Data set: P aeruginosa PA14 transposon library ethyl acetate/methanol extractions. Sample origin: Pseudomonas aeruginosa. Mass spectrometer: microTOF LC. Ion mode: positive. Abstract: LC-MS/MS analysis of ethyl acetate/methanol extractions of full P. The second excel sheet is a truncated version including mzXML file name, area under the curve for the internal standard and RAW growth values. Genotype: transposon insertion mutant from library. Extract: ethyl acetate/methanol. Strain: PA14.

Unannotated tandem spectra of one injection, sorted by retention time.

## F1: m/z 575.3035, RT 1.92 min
429.220/197
428.213/999
331.161/630
245.133/565
234.106/190
226.118/308
217.133/677
213.121/140
195.110/194
120.083/381

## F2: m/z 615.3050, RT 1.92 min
369.176/108
351.165/60
248.116/119
247.113/999
240.135/129
209.095/61
205.099/42
199.110/55
150.060/62
129.101/58

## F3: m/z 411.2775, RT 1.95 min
214.129/85
213.125/999
199.142/11
199.066/13
197.130/17
171.152/117
116.074/143
72.083/11
70.068/87

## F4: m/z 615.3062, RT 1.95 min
369.180/150
351.170/84
286.144/57
249.113/55
248.112/112
247.112/999
240.135/92
209.093/61
150.060/60
129.104/67

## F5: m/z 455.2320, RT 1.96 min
345.111/87
245.126/101
230.119/87
215.140/999
213.101/114
211.133/117
201.121/85
185.150/96
181.100/107
163.055/85

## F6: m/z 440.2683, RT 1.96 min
327.161/250
230.113/178
229.159/250
213.094/215
212.103/999
211.143/228
197.128/150
196.064/381
183.154/215
167.086/158

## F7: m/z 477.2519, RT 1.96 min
378.128/170
249.094/364
247.125/131
245.097/131
229.157/999
214.053/479
181.091/142
157.105/180
151.068/344
150.058/198

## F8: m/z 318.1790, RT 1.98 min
300.172/999
255.110/226
244.167/259
227.127/276
181.096/174
153.100/170
130.067/167
120.085/261
116.073/160
70.065/214

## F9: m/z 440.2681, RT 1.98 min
327.168/210
326.201/134
308.154/127
230.118/213
213.100/169
212.107/999
211.146/188
196.064/259
183.154/234
167.082/291

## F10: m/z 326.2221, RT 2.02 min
229.157/237
215.138/69
214.128/166
213.124/999
211.147/75
183.151/261
116.075/188
98.060/52
86.099/225
70.067/265

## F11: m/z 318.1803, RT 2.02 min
301.172/403
300.171/999
255.117/186
244.167/202
227.117/561
181.101/325
153.100/378
120.083/211
84.085/213
70.070/268

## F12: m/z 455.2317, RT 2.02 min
255.100/50
245.112/56
216.143/136
215.141/999
213.092/56
195.076/100
169.137/77
167.083/69
102.061/50
70.070/53

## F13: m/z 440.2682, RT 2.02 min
327.172/315
230.120/224
229.151/345
213.093/368
212.107/999
211.146/259
196.073/197
195.076/251
184.112/216
167.083/387

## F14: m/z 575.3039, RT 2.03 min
428.212/999
332.145/327
331.163/616
323.176/218
245.133/489
234.103/256
229.156/336
226.125/300
217.132/967
120.082/271

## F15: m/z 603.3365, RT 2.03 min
407.194/104
360.193/71
342.172/58
261.126/66
245.133/122
244.131/999
233.129/108
197.131/217
169.136/164
147.079/122

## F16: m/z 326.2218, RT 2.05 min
229.157/565
215.139/171
213.126/463
211.147/239
184.157/290
183.153/999
181.099/175
116.073/659
86.102/355
70.069/179

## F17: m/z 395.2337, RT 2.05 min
345.168/234
267.129/151
266.127/999
249.102/331
245.114/352
221.116/144
217.117/227
155.095/909
110.074/753
70.067/169

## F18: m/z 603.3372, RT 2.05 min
504.241/51
407.195/71
261.128/85
245.134/122
244.131/999
227.106/86
197.131/167
169.136/112
147.078/91
136.079/70

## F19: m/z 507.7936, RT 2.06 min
491.238/241
474.219/426
345.168/259
314.169/751
266.125/448
237.112/266
235.122/237
217.121/999
208.111/230
167.119/329

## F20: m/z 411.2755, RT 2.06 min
349.185/35
229.153/37
214.127/83
213.124/999
185.067/35
171.156/134
169.133/68
153.103/37
116.072/101
72.087/56

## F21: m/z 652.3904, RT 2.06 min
634.358/86
339.207/164
322.181/154
321.193/112
315.179/158
314.173/999
276.174/87
226.121/76
217.120/337
208.109/95

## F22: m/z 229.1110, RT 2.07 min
184.063/65
182.105/53
181.096/999
158.098/67
153.995/60
153.105/187
126.078/67
125.074/165
114.055/60
70.069/65

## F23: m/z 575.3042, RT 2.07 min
429.221/274
428.211/999
331.163/903
245.126/785
244.133/520
234.111/307
231.116/448
230.115/406
217.133/881
70.066/289

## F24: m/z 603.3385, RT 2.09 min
407.194/92
360.193/49
261.128/49
245.133/117
244.132/999
233.131/63
227.105/52
197.131/196
169.134/91
147.079/122

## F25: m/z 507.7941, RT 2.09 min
474.212/340
363.179/240
346.158/163
345.168/155
314.171/512
266.126/252
217.119/999
191.082/154
155.092/128
110.073/162

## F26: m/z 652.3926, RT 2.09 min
634.359/76
339.203/156
322.178/124
321.194/68
315.174/141
314.175/999
276.174/77
226.122/63
217.121/235
208.111/119

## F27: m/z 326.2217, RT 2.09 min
276.170/146
229.157/999
215.141/191
213.126/179
208.112/338
184.153/148
183.150/608
172.041/116
116.073/306
70.067/189

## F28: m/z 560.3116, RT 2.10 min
330.202/28
245.117/46
232.104/42
231.100/519
218.123/85
217.122/999
203.106/352
199.112/33
86.098/28
70.067/27

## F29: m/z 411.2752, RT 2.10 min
281.132/112
257.099/100
219.106/100
214.131/179
213.129/999
171.151/154
141.911/134
116.081/134
72.085/145
70.064/106

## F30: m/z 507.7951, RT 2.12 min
474.209/440
363.178/368
346.152/156
345.168/216
314.172/486
266.127/281
237.118/167
217.120/999
191.083/152
110.074/221

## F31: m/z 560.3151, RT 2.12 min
330.204/29
245.118/54
232.104/42
231.099/466
218.122/67
217.121/999
204.108/32
203.103/260
86.099/31
70.067/35

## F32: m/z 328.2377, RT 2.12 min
321.189/44
230.153/56
229.156/999
216.150/37
215.140/172
208.115/40
183.152/173
181.098/41
169.139/39
70.068/145

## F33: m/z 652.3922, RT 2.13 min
634.358/97
339.203/218
322.178/164
321.191/95
315.176/148
314.172/999
276.172/67
226.121/62
217.118/359
208.109/69

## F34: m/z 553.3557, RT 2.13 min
343.202/45
310.212/46
245.135/65
244.132/999
229.153/90
212.104/54
211.146/144
183.149/116
167.083/40
147.079/96

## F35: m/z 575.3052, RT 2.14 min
429.208/164
428.217/999
331.164/625
246.131/196
245.130/717
234.110/206
226.125/201
217.135/647
216.101/273
195.116/171

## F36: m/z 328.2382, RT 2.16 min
230.159/120
229.156/999
216.145/58
215.142/676
197.135/56
184.149/59
183.150/140
169.136/57
86.097/48
70.068/138

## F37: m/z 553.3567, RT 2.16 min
440.247/28
310.217/45
245.133/62
244.131/999
227.103/69
211.146/225
197.129/40
183.150/130
169.137/29
147.078/94

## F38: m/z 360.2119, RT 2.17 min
272.100/123
263.139/114
247.113/146
230.156/183
229.156/999
215.149/117
208.105/123
201.123/254
111.073/106
104.054/185

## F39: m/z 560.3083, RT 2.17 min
392.171/148
246.117/215
245.114/999
231.103/195
229.154/263
217.120/809
203.105/128
169.101/275
141.103/115
140.072/135

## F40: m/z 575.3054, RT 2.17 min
442.256/269
429.218/426
428.215/999
331.159/578
245.131/434
244.131/304
226.119/546
217.131/855
211.141/250
120.084/453

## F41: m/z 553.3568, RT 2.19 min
440.246/26
343.201/31
310.214/57
245.133/97
244.132/999
227.104/59
211.146/217
183.150/123
169.135/40
147.079/137

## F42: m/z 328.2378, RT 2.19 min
276.174/34
229.158/170
216.142/112
215.141/999
184.154/41
183.151/164
169.146/54
165.137/35
86.100/56
70.068/168

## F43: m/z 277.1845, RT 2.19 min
264.214/205
244.131/233
227.104/263
211.146/498
183.151/999
169.134/384
142.114/191
130.051/408
86.100/307
70.068/473

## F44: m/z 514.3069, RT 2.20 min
415.219/999
383.196/215
284.128/968
256.129/239
254.155/198
243.136/339
197.129/334
187.074/304
169.134/259
155.082/564

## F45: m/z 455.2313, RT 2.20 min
338.142/108
245.133/280
230.123/158
229.124/155
211.146/174
209.096/295
183.115/274
181.099/999
102.057/174
70.069/113

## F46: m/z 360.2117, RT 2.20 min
255.141/68
247.112/155
230.158/163
229.156/999
217.138/181
211.109/94
201.119/64
183.148/81
86.099/91
70.069/126

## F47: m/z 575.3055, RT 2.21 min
429.215/384
428.215/999
331.166/599
245.128/655
226.118/559
217.136/673
216.101/306
198.127/322
183.148/364
120.083/396

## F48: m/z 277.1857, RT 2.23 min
244.127/256
227.106/194
212.150/141
211.148/482
183.151/680
169.135/537
151.124/153
86.098/293
84.047/182
70.068/999

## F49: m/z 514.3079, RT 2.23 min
415.219/902
318.167/165
284.125/999
256.130/183
243.136/280
229.152/168
197.131/301
187.073/247
169.137/208
155.084/468

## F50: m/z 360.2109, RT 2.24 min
263.139/109
230.157/126
229.156/999
217.138/187
201.131/50
120.084/84
116.072/74
104.055/128
86.098/62
70.067/136

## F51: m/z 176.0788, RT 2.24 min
160.074/256
159.070/999
158.061/181
131.071/47
130.066/212
120.049/58
114.048/30
103.055/104
95.058/29
93.055/47

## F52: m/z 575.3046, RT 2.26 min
429.214/149
428.216/999
331.162/478
314.140/119
245.130/582
226.120/243
217.134/516
216.098/146
120.084/197
70.068/124

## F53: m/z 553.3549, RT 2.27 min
440.253/97
343.202/92
310.210/102
307.178/88
245.128/225
244.130/999
229.156/283
211.145/443
183.150/276
147.079/123

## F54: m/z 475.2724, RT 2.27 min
376.186/318
360.196/236
279.138/259
261.123/315
234.131/302
233.129/999
197.129/466
169.136/454
136.080/205
86.095/202

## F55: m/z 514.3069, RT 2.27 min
416.221/231
415.220/897
284.125/999
256.130/201
243.134/325
229.152/895
215.142/190
197.129/237
187.080/201
155.083/559

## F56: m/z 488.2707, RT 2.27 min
342.183/172
341.186/617
245.123/658
244.130/999
233.123/215
217.136/778
211.141/119
183.150/153
147.080/244
120.083/429

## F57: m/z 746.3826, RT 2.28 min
683.356/153
682.348/381
488.292/138
475.198/131
328.136/129
259.074/235
244.166/999
226.161/151
218.136/166
217.133/463

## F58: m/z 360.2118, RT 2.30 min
230.159/147
229.157/999
217.139/30
201.106/26
183.150/46
181.099/66
153.101/23
104.057/101
98.065/30
70.067/107

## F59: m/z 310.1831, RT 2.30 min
265.102/137
245.172/185
244.167/972
226.144/154
217.138/999
186.092/130
181.097/209
147.112/527
120.082/544
84.084/486

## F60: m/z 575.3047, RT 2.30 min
429.209/174
428.211/999
331.165/415
246.140/205
245.131/618
226.121/515
218.126/233
217.132/740
216.100/169
175.095/210

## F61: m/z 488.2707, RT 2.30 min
341.183/559
245.125/339
244.132/999
233.126/102
227.107/85
218.138/90
217.135/473
195.109/129
147.079/176
120.083/241

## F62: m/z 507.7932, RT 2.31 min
491.238/447
473.229/292
363.179/283
346.149/320
328.174/389
314.174/999
266.127/384
217.122/899
213.126/289
181.100/601

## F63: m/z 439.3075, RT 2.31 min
327.212/219
326.209/479
229.160/975
217.117/319
214.129/160
213.124/575
211.146/597
200.138/192
183.152/999
116.074/153

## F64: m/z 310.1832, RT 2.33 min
245.160/137
244.168/999
226.157/201
218.143/123
217.136/510
147.113/652
130.086/293
120.082/449
84.081/248
70.068/291

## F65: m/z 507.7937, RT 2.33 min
474.217/270
392.160/444
363.184/346
346.159/264
328.168/460
314.172/898
266.128/521
263.139/276
217.121/999
181.098/729

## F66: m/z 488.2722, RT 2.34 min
341.180/999
245.131/826
244.131/750
233.129/430
217.136/908
187.111/223
147.079/246
120.083/285
116.073/238
70.068/303

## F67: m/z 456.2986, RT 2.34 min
357.216/999
340.185/374
263.144/299
260.165/186
243.140/281
242.151/367
226.119/972
198.130/184
197.132/458
169.136/340

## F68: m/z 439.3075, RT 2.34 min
327.204/120
326.209/647
324.228/103
229.157/999
217.089/127
212.150/167
211.145/876
195.106/103
183.152/395
70.069/147

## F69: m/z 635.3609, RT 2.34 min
391.230/54
341.185/166
315.175/124
314.174/999
296.161/85
294.188/57
244.132/66
217.120/440
211.151/58
70.067/49

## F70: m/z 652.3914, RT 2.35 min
634.360/181
427.259/191
339.212/162
321.189/181
315.174/132
314.173/999
296.160/130
217.120/448
211.147/130
208.111/226

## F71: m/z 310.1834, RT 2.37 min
300.176/188
244.167/999
226.156/175
217.134/588
147.114/626
130.090/296
120.083/389
104.054/229
84.081/300
70.068/280

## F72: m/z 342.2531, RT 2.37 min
244.164/49
230.162/144
229.157/999
184.158/37
183.150/210
120.082/58
98.064/67
86.099/101
70.066/191
69.067/36

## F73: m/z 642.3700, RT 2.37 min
473.239/376
472.242/999
455.214/156
355.161/507
258.112/154
229.131/276
227.119/184
226.122/988
198.127/154
115.089/412

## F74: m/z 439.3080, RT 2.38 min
327.216/150
326.213/588
230.156/138
229.157/999
213.126/100
211.145/582
195.111/62
183.152/563
168.159/60
70.066/65

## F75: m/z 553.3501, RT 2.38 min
440.254/273
325.188/284
309.146/212
308.168/135
267.134/130
230.152/192
229.157/999
212.108/663
211.147/205
183.152/129

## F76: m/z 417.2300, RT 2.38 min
245.135/111
244.164/111
217.134/180
202.109/146
155.085/999
128.092/124
127.090/723
120.082/202
116.072/115
70.066/334

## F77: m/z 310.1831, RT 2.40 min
300.172/247
244.169/999
226.158/206
217.135/616
147.116/470
130.090/215
120.084/380
104.055/318
84.082/205
70.069/383

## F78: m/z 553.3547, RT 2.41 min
440.251/218
343.200/93
325.189/204
309.151/216
230.156/169
229.157/999
213.105/77
212.107/344
211.145/196
183.153/109

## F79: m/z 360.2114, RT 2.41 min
263.135/144
229.158/999
219.104/90
217.133/505
215.145/120
201.120/164
120.085/243
104.056/120
86.099/85
70.066/203

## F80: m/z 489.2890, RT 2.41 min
376.189/164
279.136/484
263.141/205
261.125/470
245.130/170
233.131/999
211.147/646
183.151/488
136.077/322
70.067/135

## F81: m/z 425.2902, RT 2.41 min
312.193/86
310.217/97
215.140/245
211.145/999
197.130/544
185.163/97
183.149/545
169.135/601
116.074/141
70.066/140

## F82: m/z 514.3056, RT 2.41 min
511.254/152
341.098/120
280.171/120
271.149/126
229.155/999
229.076/113
213.087/200
211.179/110
211.114/233
187.069/194

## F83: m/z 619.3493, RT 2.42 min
473.226/180
391.238/236
376.171/462
302.148/175
263.147/137
244.167/999
230.112/215
229.106/408
226.122/175
201.114/218

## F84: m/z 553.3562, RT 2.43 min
440.251/217
343.201/117
325.190/218
309.150/160
230.159/109
229.157/999
212.106/460
211.145/154
184.110/91
183.150/120

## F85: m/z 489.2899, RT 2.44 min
376.187/173
279.135/376
262.128/158
261.126/776
234.135/155
233.130/999
211.147/899
183.151/514
136.078/431
116.072/177

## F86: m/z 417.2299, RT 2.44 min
302.151/111
274.161/51
245.131/51
217.131/146
156.089/90
155.084/999
128.087/71
127.090/799
120.082/239
116.077/96

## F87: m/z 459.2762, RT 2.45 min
361.190/154
360.191/909
264.143/98
263.141/999
247.111/55
245.135/38
229.158/55
197.129/213
169.137/239
120.075/35

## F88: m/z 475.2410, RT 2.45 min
458.514/74
309.145/89
286.134/72
230.161/139
229.152/999
219.084/137
214.091/72
213.090/113
171.074/152
87.056/78

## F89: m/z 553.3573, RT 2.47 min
440.252/186
326.179/127
325.188/263
309.149/222
230.158/140
229.158/999
212.105/450
211.145/165
184.110/112
183.151/148

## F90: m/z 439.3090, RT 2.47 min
327.215/79
326.210/672
230.158/120
229.156/999
211.146/236
195.118/58
183.151/361
126.055/57
86.097/58
70.068/85

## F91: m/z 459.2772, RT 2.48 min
361.195/65
360.193/891
264.144/202
263.141/999
229.156/42
197.129/152
169.134/320
126.058/55
98.060/44
70.067/66

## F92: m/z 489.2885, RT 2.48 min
263.144/80
261.125/145
246.132/129
245.128/999
233.129/219
217.137/88
211.144/157
183.150/67
136.077/166
98.064/68

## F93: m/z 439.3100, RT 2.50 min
327.212/122
326.210/720
230.160/100
229.157/999
211.146/179
183.150/293
126.057/51
98.062/32
86.099/58
70.069/57

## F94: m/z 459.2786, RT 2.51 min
361.198/193
360.193/814
348.190/58
264.143/182
263.140/999
197.131/130
169.135/367
166.093/44
126.059/58
70.069/45

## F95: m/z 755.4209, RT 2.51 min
441.252/138
440.253/565
423.220/71
343.200/76
316.154/118
309.151/122
230.157/92
229.156/999
212.103/560
184.109/94

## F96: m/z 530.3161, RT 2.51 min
383.222/169
302.154/86
286.175/206
245.131/158
230.162/165
229.153/999
217.134/118
155.082/287
127.087/227
120.085/195

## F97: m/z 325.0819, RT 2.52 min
277.148/100
190.034/999
175.104/90
172.040/282
146.027/622
145.049/120
120.079/251
114.035/149
89.054/115
70.998/105

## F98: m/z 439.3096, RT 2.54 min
327.213/142
326.210/619
230.161/108
229.157/999
211.146/240
183.151/347
126.058/48
98.061/50
86.100/91
70.069/64

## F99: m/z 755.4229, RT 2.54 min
441.255/139
440.252/771
343.197/87
316.153/97
309.151/81
230.159/155
229.157/999
212.105/770
195.078/70
184.110/96

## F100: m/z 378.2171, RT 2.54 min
309.150/570
229.160/965
212.103/786
203.069/406
184.105/460
175.070/715
167.084/948
157.063/999
86.100/406
70.068/394

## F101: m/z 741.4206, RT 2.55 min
513.290/275
512.287/684
484.290/445
365.221/554
337.229/511
252.136/275
245.132/285
230.116/999
183.148/468
155.081/683

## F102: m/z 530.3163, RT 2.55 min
384.231/78
383.227/80
302.155/82
286.177/99
252.136/65
230.157/148
229.157/999
217.139/222
155.083/204
127.090/222

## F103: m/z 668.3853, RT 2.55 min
441.236/68
440.255/255
309.154/130
230.157/104
229.157/999
212.104/618
201.123/119
195.077/109
184.113/88
116.072/81

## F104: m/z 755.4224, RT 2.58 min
441.250/162
440.252/702
316.148/83
309.147/105
230.159/222
229.157/999
212.106/780
203.071/92
195.077/80
86.097/76

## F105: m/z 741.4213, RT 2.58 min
513.287/362
512.295/758
485.293/301
484.295/473
365.223/631
302.152/306
252.135/349
245.130/322
230.117/999
155.081/346

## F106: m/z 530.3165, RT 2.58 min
383.225/245
302.146/75
286.178/113
270.148/75
245.132/78
230.154/76
229.156/999
217.138/84
155.085/263
127.088/220

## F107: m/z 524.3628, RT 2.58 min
312.191/144
310.218/193
215.140/154
213.158/534
211.145/167
197.131/881
185.169/206
170.138/103
169.135/999
70.065/159

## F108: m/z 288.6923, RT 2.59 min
251.157/383
224.156/219
223.160/475
178.137/528
149.107/120
138.066/83
116.073/318
110.074/999
107.060/90
95.064/120

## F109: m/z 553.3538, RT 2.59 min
439.181/50
327.210/118
326.211/999
325.180/52
230.158/79
229.156/601
212.105/83
200.139/131
155.120/67
70.070/58

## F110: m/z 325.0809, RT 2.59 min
247.141/104
222.012/146
211.086/202
190.036/999
172.044/454
164.049/117
146.029/353
121.048/104
94.066/151
90.037/189

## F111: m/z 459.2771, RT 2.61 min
361.196/177
360.193/885
264.146/129
263.140/999
197.130/303
195.118/99
169.135/387
126.056/74
98.062/120
70.066/124

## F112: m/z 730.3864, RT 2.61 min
489.287/53
488.283/185
487.203/52
340.133/253
245.164/188
244.169/999
226.157/228
217.135/282
167.086/51
147.116/106

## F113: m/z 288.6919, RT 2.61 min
252.160/84
251.155/115
224.160/90
223.157/726
179.134/92
178.136/525
145.049/84
110.075/999
95.065/136
70.063/128

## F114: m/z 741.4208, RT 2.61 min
594.326/344
512.288/546
484.289/670
415.224/358
365.222/392
337.223/400
302.155/392
252.135/374
230.114/999
183.152/371

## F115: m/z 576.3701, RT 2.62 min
326.212/216
252.155/231
251.153/983
229.154/439
224.158/143
223.158/999
212.151/144
211.147/682
183.150/370
110.072/185

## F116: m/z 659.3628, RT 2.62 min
345.184/85
344.185/999
316.170/159
245.129/96
229.123/92
227.106/157
217.135/87
199.111/131
169.101/275
120.082/147

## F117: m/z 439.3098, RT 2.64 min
326.210/144
324.233/65
229.156/375
212.151/106
211.147/999
184.154/76
183.152/907
116.074/193
86.098/100
70.068/87

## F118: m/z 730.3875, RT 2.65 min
488.286/201
459.206/51
391.229/62
340.135/165
245.166/119
244.168/999
226.157/181
218.137/62
217.135/243
147.113/78
